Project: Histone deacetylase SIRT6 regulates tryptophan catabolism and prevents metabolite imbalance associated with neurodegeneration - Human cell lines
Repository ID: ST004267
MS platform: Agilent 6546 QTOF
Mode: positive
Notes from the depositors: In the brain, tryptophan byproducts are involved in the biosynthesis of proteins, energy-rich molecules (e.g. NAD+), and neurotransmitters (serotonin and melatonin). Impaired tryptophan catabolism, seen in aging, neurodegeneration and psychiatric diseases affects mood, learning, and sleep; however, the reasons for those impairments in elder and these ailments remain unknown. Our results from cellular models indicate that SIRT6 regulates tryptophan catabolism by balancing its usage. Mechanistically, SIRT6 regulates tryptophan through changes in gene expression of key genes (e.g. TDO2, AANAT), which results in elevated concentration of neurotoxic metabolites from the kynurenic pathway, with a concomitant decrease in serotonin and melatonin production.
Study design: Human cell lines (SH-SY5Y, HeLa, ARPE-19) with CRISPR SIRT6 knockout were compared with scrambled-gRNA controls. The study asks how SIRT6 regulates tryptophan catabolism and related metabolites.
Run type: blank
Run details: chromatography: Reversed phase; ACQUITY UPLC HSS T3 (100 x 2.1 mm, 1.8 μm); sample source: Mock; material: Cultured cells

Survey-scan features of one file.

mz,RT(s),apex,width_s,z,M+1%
910.011,484,6.9e4,10,-,-
910.319,484,6.7e4,10,-,-
788.743,484,6.2e4,10,3,124
739.761,484,5.8e4,10,-,-
739.636,484,5.6e4,9,-,-
991.187,485,3.2e5,14,1,3
991.250,485,3.1e5,14,1,3
991.313,485,3.0e5,14,1,5
991.125,485,2.6e5,15,1,3
991.438,485,2.2e5,14,1,11
991.062,485,2.1e5,14,2,62
933.059,485,2.0e5,15,1,5
933.119,485,1.8e5,14,1,6
990.999,485,1.4e5,14,2,118
933.177,485,1.4e5,14,1,10
932.823,485,1.3e5,15,-,-
845.225,485,1.1e5,10,-,-
932.765,485,9.4e4,15,-,-
933.295,485,9.0e4,14,1,22
990.936,485,8.5e4,14,1,13
881.223,485,7.9e4,14,-,-
910.241,485,7.0e4,10,-,-
881.279,485,6.8e4,15,-,-
991.688,485,6.5e4,14,1,43
739.698,485,6.2e4,11,-,-
881.112,485,6.0e4,14,-,-
932.706,485,6.0e4,15,1,13
881.056,485,5.4e4,13,3,95
991.375,486,2.7e5,15,1,8
933.000,486,1.9e5,14,1,6
932.941,486,1.9e5,15,-,-
932.882,486,1.7e5,14,-,-
933.236,486,1.2e5,14,1,16
991.625,486,9.5e4,15,1,32
881.167,488,6.6e4,14,-,-
933.354,488,6.5e4,14,1,32
285.180,495,7.8e4,5,-,-
198.127,501,2.7e5,5,1,17
116.107,505,1.6e5,5,-,-
273.167,506,7.7e4,9,1,16
130.159,508,1.1e6,5,1,8
217.154,508,7.5e4,6,-,-
210.112,521,6.2e4,6,-,-
218.211,530,4.0e5,5,-,-
174.185,531,8.0e4,5,-,-
171.101,531,5.8e4,11,-,-
239.088,535,1.2e5,5,-,-
206.190,536,1.6e5,5,-,-
185.115,540,5.5e6,5,1,9
163.133,540,5.2e6,5,1,10
180.159,540,1.3e6,5,1,9
107.070,540,5.0e5,5,-,-
89.059,540,1.6e5,5,-,-
208.190,540,1.6e5,6,-,-
201.088,540,1.5e5,5,-,-
101.096,540,7.2e4,5,-,-
234.206,540,6.2e4,5,-,-
240.149,541,2.3e5,6,1,19
333.180,544,1.2e5,9,1,20
988.646,548,7.6e4,9,-,-
988.588,548,7.2e4,9,-,-
988.706,548,7.0e4,9,1,22
988.765,548,5.8e4,9,1,40
988.529,549,6.1e4,9,-,-
197.114,550,1.6e5,6,-,-
175.133,550,1.0e5,6,-,-
258.242,550,6.0e4,5,-,-
229.141,554,1.7e5,5,-,-
207.159,554,1.3e5,5,-,-
224.185,554,1.1e5,5,-,-
186.221,557,2.6e5,6,1,14
241.068,560,1.7e5,6,-,-
236.112,560,1.3e5,6,-,-
159.065,560,7.9e4,4,-,-
183.078,564,1.8e5,5,-,-
273.167,564,1.1e5,5,-,-
205.060,564,1.0e5,6,-,-
268.211,564,9.3e4,5,-,-
251.185,565,7.5e4,5,-,-
207.099,569,5.6e4,5,-,-
312.237,572,7.7e4,5,-,-
317.193,572,7.2e4,5,-,-
130.122,573,2.1e5,5,-,-
161.096,578,1.5e5,5,-,-
269.201,578,8.5e4,5,-,-
325.227,583,8.2e4,6,-,-
361.211,589,1.6e5,6,-,-
246.242,592,2.1e5,5,1,21
244.096,592,5.5e4,5,-,-
163.075,598,1.2e5,6,-,-
262.237,599,8.0e4,5,-,-
223.141,608,8.3e4,5,-,-
201.159,608,7.7e4,5,-,-
244.190,622,2.2e5,5,-,-
266.172,622,1.3e5,5,-,-
144.138,627,3.7e5,5,-,-
251.161,635,9.6e4,11,1,16
200.164,637,2.9e5,5,-,-
185.164,638,1.1e5,5,-,-
281.194,642,5.6e4,5,-,-
